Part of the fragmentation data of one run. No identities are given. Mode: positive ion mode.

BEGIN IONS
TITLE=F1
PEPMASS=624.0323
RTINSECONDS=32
477.988 5
540.004 12
558.014 4
622.029 100
END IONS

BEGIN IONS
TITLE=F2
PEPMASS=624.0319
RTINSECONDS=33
477.988 5
540.004 12
622.028 100
END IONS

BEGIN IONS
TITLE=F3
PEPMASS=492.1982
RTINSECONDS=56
170.051 13
172.044 100
188.058 14
190.053 81
208.065 43
265.120 26
266.030 32
283.132 42
284.042 48
284.134 15
285.128 75
286.130 12
301.143 10
302.052 42
303.136 50
304.138 17
379.113 38
397.125 37
END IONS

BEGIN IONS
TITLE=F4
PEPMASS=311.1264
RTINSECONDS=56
114.088 14
139.997 10
152.039 43
153.048 9
159.063 16
170.048 45
188.058 18
198.042 100
198.091 16
199.046 19
200.053 11
206.072 15
216.053 54
232.263 10
234.062 20
281.094 10
299.105 17
300.105 12
END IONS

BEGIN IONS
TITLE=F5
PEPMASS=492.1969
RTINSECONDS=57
152.038 14
170.050 23
172.043 96
173.047 16
190.054 92
191.057 19
208.066 46
265.121 30
266.029 43
283.132 58
284.039 49
285.127 100
301.143 13
302.052 34
303.139 57
304.139 19
379.114 55
397.124 25
END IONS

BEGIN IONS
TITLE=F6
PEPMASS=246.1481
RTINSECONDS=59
76.982 6
96.081 15
114.090 21
133.066 21
136.072 83
138.054 8
142.068 26
151.075 100
152.037 37
153.067 8
160.078 18
165.917 7
170.048 38
186.932 7
188.059 26
193.017 6
209.963 7
237.889 6
END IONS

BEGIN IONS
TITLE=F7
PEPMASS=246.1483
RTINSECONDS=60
113.963 7
114.088 10
114.108 8
132.116 7
133.063 11
136.073 100
142.069 26
144.062 8
151.074 57
152.038 43
153.040 9
153.072 6
160.079 27
170.047 40
171.048 7
188.058 19
189.064 7
206.069 10
END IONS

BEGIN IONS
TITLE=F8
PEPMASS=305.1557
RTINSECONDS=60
96.080 19
105.072 11
133.085 13
140.994 11
142.069 42
151.075 62
152.038 20
160.080 20
170.049 44
173.866 13
188.059 15
190.059 21
199.113 18
232.884 12
266.127 11
268.912 12
302.047 16
305.156 100
END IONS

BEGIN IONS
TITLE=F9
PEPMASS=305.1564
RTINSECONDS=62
133.062 42
142.069 40
146.025 12
151.074 84
152.037 17
152.079 13
153.037 18
160.080 41
170.049 38
171.053 16
184.090 13
190.111 12
192.104 14
198.867 12
199.113 52
265.120 14
283.132 13
305.156 100
END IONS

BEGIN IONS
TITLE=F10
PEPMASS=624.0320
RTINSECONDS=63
477.987 6
540.005 14
558.014 5
622.029 100
END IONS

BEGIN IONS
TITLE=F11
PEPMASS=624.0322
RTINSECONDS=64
477.987 6
540.005 14
558.015 5
622.029 100
END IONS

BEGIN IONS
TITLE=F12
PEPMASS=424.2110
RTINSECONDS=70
152.036 7
170.048 11
188.060 6
198.043 100
199.046 8
216.054 69
217.059 9
234.063 24
311.128 28
312.129 8
END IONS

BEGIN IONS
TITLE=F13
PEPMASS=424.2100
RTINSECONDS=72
152.037 7
170.050 9
188.059 10
198.043 100
199.045 11
216.053 88
217.056 8
234.065 16
265.126 5
267.158 6
283.129 5
285.168 5
311.126 27
312.155 8
313.206 6
329.139 11
330.861 5
340.204 6
END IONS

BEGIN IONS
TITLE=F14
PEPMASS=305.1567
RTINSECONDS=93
96.960 10
109.097 10
128.861 9
144.865 9
147.113 11
149.986 9
161.139 12
176.977 11
179.882 10
190.050 11
190.875 10
202.170 9
208.069 9
220.066 11
237.031 15
258.230 9
263.918 12
305.158 100
END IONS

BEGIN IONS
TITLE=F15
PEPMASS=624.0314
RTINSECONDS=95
477.988 5
540.005 11
558.014 4
622.029 100
END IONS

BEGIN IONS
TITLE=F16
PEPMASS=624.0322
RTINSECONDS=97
477.988 5
540.005 11
622.029 100
END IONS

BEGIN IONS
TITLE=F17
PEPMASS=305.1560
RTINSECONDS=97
98.973 9
105.070 10
123.092 11
130.925 10
131.082 12
131.975 10
133.068 13
139.042 16
143.078 10
152.031 13
159.970 10
164.984 10
169.043 11
177.862 10
190.062 20
210.000 10
223.115 9
305.157 100
END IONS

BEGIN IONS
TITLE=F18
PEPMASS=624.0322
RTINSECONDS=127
477.988 5
540.004 14
622.029 100
END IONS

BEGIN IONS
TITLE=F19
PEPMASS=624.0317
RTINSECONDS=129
477.988 5
540.004 13
622.028 100
END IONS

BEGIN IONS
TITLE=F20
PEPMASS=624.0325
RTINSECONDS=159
477.988 6
540.005 13
558.015 4
622.029 100
END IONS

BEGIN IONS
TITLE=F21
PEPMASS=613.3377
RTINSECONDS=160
120.081 9
129.098 12
144.043 10
149.058 9
155.080 15
161.146 9
181.065 10
183.026 9
198.082 10
226.082 10
329.157 21
368.021 11
372.097 10
397.212 9
461.054 10
492.275 9
595.799 12
613.337 100
END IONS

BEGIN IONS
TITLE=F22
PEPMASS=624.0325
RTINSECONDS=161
477.988 5
540.005 13
558.016 5
622.029 100
END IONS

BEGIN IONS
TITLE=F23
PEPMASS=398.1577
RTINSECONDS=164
108.044 15
109.101 21
115.960 6
119.084 5
120.083 4
130.017 8
155.105 12
156.011 100
157.014 5
257.137 54
258.145 8
259.170 5
278.111 4
285.020 33
286.025 5
287.016 9
END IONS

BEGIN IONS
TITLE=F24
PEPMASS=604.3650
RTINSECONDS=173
102.068 59
124.081 32
133.086 100
144.076 18
166.088 18
175.098 27
177.112 87
227.061 25
241.154 19
255.148 17
262.127 20
283.170 19
293.135 18
307.151 21
379.211 17
486.276 17
601.835 28
602.736 19
END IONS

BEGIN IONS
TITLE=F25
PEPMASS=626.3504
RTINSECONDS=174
102.067 5
133.086 11
177.113 5
478.991 6
541.008 15
558.023 4
622.030 7
623.033 100
623.107 5
624.037 23
626.348 19
END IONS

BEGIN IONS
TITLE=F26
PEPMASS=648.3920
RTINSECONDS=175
102.068 69
111.077 18
113.060 29
117.091 27
124.080 33
129.101 21
131.078 21
133.086 100
144.080 20
155.100 33
171.032 21
177.113 74
253.103 19
311.154 22
321.943 19
394.209 21
547.973 18
645.351 26
END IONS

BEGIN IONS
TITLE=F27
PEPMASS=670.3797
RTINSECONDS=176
102.068 26
103.071 11
124.081 24
133.086 58
134.090 14
146.098 27
155.095 18
177.114 12
188.110 10
251.120 17
252.000 10
289.101 10
355.172 11
357.946 12
371.203 10
441.223 14
498.605 10
670.379 100
END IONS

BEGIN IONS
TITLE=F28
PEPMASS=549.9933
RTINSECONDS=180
102.067 61
124.081 46
131.070 20
133.086 100
134.091 21
144.077 19
145.097 12
155.096 28
166.091 12
167.077 12
175.026 9
177.113 50
178.112 14
196.086 12
199.065 11
218.099 10
239.147 10
295.116 11
END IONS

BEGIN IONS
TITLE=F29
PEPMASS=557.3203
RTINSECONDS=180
102.067 35
124.084 20
129.099 16
133.086 100
134.089 16
139.005 18
139.053 14
144.075 36
146.092 48
166.088 42
177.111 29
221.136 24
277.098 16
279.029 17
309.048 15
419.214 15
438.236 15
555.295 24
END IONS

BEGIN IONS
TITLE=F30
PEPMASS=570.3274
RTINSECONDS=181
102.068 36
110.075 17
124.081 20
133.087 49
134.086 19
138.030 26
144.077 30
146.092 34
166.090 39
177.111 100
210.147 15
226.085 14
253.137 18
254.149 14
255.145 17
262.124 21
325.156 18
525.292 15
END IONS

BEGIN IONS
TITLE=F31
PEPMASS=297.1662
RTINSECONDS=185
105.073 19
141.002 15
149.090 15
179.994 44
181.991 17
183.034 16
197.034 15
198.009 14
207.991 91
208.995 17
209.987 19
221.065 14
226.000 56
229.000 14
238.002 100
239.004 15
239.999 25
256.009 20
END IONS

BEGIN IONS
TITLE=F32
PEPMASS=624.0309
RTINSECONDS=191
477.988 4
540.004 13
558.014 5
622.028 100
END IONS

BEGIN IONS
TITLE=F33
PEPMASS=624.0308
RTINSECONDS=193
393.969 5
475.993 4
477.989 5
540.005 13
558.015 5
622.029 100
END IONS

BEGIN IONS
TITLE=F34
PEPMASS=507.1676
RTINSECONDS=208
133.064 75
134.069 16
145.032 12
162.000 11
177.015 11
189.022 80
207.032 100
208.034 13
225.042 84
227.060 12
243.053 55
244.056 12
282.068 27
310.070 13
339.087 36
357.096 26
358.100 12
375.112 24
END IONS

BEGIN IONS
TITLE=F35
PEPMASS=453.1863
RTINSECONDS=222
124.049 10
127.002 9
133.067 9
139.004 9
143.005 9
177.128 9
261.117 9
262.040 9
281.181 9
285.172 11
287.004 9
303.119 10
305.136 9
307.202 9
412.268 9
413.863 11
431.158 10
453.186 100
END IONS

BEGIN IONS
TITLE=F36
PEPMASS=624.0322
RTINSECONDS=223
477.988 5
540.006 12
558.014 5
622.029 100
END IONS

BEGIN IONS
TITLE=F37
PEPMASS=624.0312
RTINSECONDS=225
475.991 4
477.988 6
540.004 13
558.015 5
622.028 100
END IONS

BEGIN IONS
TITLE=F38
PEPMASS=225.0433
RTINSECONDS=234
114.089 13
118.995 10
133.012 13
137.007 15
162.094 10
165.982 13
189.027 10
191.001 68
192.001 39
194.992 14
207.031 70
208.029 17
209.011 100
210.009 40
211.006 9
211.026 10
212.016 11
225.042 83
END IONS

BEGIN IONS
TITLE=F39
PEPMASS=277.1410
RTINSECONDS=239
99.984 13
124.082 11
125.093 12
129.100 11
136.933 11
139.011 13
152.950 13
156.985 14
170.956 12
186.932 12
210.046 11
211.062 12
211.090 11
220.073 14
224.039 12
237.147 11
252.261 12
277.138 100
END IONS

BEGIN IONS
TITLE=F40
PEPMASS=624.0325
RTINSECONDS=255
477.987 7
540.005 14
558.014 5
622.029 100
END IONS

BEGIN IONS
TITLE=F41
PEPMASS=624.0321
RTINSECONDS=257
393.969 4
477.988 6
540.005 12
558.016 4
622.028 100
END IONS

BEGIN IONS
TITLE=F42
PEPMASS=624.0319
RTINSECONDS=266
393.970 4
477.988 5
540.005 14
558.014 5
622.029 100
END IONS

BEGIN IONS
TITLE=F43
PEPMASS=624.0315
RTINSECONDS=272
393.971 5
477.988 5
540.005 13
558.016 4
622.029 100
END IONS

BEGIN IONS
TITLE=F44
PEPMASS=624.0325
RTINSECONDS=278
477.989 5
540.004 12
558.016 4
622.029 100
END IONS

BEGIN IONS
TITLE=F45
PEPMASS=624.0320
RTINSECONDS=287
477.988 8
540.006 13
558.016 5
622.029 100
END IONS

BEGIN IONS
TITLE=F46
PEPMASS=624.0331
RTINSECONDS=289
477.989 5
540.005 12
558.015 4
622.029 100
END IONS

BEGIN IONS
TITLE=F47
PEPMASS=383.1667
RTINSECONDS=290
117.003 8
140.068 9
175.015 100
177.127 9
188.057 10
193.021 10
208.046 10
227.043 12
229.975 11
253.196 8
257.101 8
275.067 10
289.989 9
291.361 8
295.192 8
313.210 14
315.222 10
331.129 52
END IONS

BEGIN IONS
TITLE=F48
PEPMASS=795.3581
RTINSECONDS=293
124.987 9
140.068 9
184.075 10
259.168 9
300.108 10
369.109 9
409.173 100
410.174 19
410.229 14
411.188 14
415.482 9
437.189 19
453.164 9
454.081 9
472.931 10
506.650 10
658.190 9
729.932 11
END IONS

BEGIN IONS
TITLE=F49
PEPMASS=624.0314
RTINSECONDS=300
393.970 4
475.993 4
477.988 6
540.005 14
558.015 4
622.028 100
END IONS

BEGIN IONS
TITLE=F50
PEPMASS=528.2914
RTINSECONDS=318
109.099 23
129.055 18
143.069 14
155.106 16
157.086 30
168.039 9
171.101 13
180.136 31
185.116 16
197.047 11
200.142 11
211.132 13
229.143 100
230.147 9
257.174 11
266.152 12
334.137 8
352.150 22
END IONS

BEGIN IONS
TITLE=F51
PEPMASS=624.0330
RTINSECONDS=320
475.992 4
477.988 6
540.005 15
558.014 5
622.029 100
END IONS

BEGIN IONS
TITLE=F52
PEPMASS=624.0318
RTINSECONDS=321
477.987 6
540.005 13
558.014 5
622.029 100
END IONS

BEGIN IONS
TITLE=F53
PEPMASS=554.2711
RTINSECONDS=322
48.004 12
144.041 13
145.044 16
157.048 100
158.054 19
171.063 26
195.136 11
208.168 15
209.177 15
213.110 42
225.113 12
226.121 15
227.127 18
267.158 18
268.169 20
297.167 23
313.164 12
344.991 14
END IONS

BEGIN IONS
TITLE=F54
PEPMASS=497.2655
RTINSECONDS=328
104.105 13
109.101 14
120.966 18
121.100 10
164.010 30
175.145 16
184.074 30
195.003 19
288.036 9
337.207 14
337.271 100
338.271 9
359.256 16
413.176 10
455.182 9
457.231 28
473.191 43
474.200 9
END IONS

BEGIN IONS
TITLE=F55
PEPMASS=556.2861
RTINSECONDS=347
109.100 23
140.067 14
142.028 13
155.105 22
157.050 38
158.048 13
171.064 21
185.080 22
213.111 31
227.127 21
228.133 16
257.138 100
266.150 14
278.113 16
285.170 30
286.174 16
380.147 28
398.156 13
END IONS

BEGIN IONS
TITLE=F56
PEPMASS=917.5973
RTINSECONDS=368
155.009 10
184.073 7
198.053 13
216.065 13
266.283 24
284.295 11
308.294 12
339.289 100
340.292 27
419.253 10
420.286 14
438.296 75
439.298 21
462.296 29
463.299 8
480.307 97
481.308 24
482.314 7
END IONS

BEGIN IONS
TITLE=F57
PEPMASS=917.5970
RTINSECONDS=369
155.009 7
184.073 9
265.249 13
266.283 23
284.294 10
285.295 7
339.288 100
340.290 19
364.254 6
420.287 6
428.080 6
438.294 45
439.297 15
462.295 24
480.307 78
481.312 15
622.022 7
854.452 6
END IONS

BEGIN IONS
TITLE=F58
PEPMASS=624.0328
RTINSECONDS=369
393.970 4
477.987 6
540.005 13
558.014 5
622.029 100
END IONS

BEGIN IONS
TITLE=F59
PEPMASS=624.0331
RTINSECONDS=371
393.970 5
475.993 4
477.987 7
540.006 15
558.015 5
622.029 100
END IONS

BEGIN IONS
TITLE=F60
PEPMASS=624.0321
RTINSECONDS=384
477.987 6
540.005 13
622.029 100
END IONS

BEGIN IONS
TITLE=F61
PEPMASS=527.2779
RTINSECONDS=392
98.982 17
120.968 29
149.063 9
155.009 41
164.010 29
173.022 25
222.995 11
227.200 21
228.200 10
326.958 9
341.304 100
342.310 27
343.304 13
355.304 11
367.286 37
389.268 12
441.240 13
487.241 20
END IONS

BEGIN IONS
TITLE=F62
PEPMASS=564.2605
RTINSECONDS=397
130.094 12
184.074 13
210.032 16
243.945 12
267.986 18
297.155 13
301.374 16
323.235 12
344.091 14
351.088 13
363.304 17
375.148 12
459.217 54
477.225 100
478.233 22
534.245 29
535.251 17
564.257 19
END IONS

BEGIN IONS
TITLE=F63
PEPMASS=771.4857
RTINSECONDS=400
95.087 7
138.057 6
151.077 6
163.022 7
184.073 43
247.212 7
302.673 7
321.214 9
341.078 7
341.302 9
483.215 10
511.535 6
546.533 7
562.192 7
584.187 7
597.848 8
629.543 8
771.483 100
END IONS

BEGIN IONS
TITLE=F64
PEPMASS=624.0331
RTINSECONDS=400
477.987 6
540.005 15
622.029 100
END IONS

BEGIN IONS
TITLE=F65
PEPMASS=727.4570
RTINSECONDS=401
125.003 5
144.880 5
155.103 4
169.030 5
184.073 14
213.073 4
227.112 4
260.992 5
284.877 5
292.235 6
308.299 4
337.270 8
339.288 7
352.236 4
459.115 4
463.251 5
659.864 4
727.459 100
END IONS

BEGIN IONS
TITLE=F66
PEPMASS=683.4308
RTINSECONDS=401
109.066 4
150.935 5
178.127 4
179.981 4
184.071 13
230.120 5
296.709 5
365.201 4
407.326 4
408.109 4
425.329 5
440.215 4
479.708 4
488.173 4
564.013 4
622.028 16
645.240 4
683.432 100
END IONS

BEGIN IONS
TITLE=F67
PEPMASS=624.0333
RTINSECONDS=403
477.988 5
540.005 12
558.014 4
622.029 100
END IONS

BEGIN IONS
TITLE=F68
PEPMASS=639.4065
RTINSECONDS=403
159.076 3
159.117 3
184.073 14
199.098 4
247.207 3
273.982 4
339.270 4
387.284 3
420.143 4
459.223 3
477.224 4
495.242 4
501.020 3
504.336 5
533.328 4
553.293 5
575.161 4
639.404 100
END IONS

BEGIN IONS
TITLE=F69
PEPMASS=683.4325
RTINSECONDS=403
95.089 4
121.122 3
131.077 3
150.091 3
184.071 13
341.308 5
342.328 3
369.067 3
372.219 3
410.969 4
459.213 4
471.761 4
481.342 3
502.716 3
517.658 4
536.104 3
622.022 5
683.432 100
END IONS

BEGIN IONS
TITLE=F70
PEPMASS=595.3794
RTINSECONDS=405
126.096 3
133.088 3
140.070 6
184.070 6
189.048 3
265.215 4
283.111 3
365.263 4
365.311 4
366.676 3
375.129 3
395.115 4
418.393 3
455.371 5
477.225 10
484.189 3
509.279 4
595.380 100
END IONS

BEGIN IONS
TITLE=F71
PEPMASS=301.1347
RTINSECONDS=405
99.967 10
118.918 25
136.048 10
136.928 100
149.128 10
154.937 12
155.016 10
168.955 10
172.950 12
174.944 14
185.890 11
192.954 33
210.964 43
223.147 10
254.003 11
257.141 11
262.959 11
275.141 10
END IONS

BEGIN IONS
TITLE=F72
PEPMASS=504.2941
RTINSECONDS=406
133.106 10
140.089 10
172.116 10
194.998 31
247.200 26
291.230 10
296.166 11
341.296 42
342.297 16
363.274 10
365.335 10
381.299 10
382.939 10
443.240 27
451.198 14
455.943 10
461.254 100
462.255 60
END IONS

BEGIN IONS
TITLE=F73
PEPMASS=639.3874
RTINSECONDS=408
184.066 100
185.074 6
365.189 4
639.385 91
END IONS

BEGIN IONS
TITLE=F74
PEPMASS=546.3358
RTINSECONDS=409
104.103 12
105.107 11
121.062 13
133.082 14
146.976 27
165.088 10
177.105 15
184.068 9
207.130 10
247.198 38
248.199 10
279.047 12
291.224 25
341.294 24
342.306 15
487.265 100
488.267 36
546.332 21
END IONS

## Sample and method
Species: Homo sapiens
MS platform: maXis
Method: organic extract, maXis
Material: gastrointestinal mucosal biopsy or stool
Title: Human dataset
Keywords: Human, Gastrointestinal tract
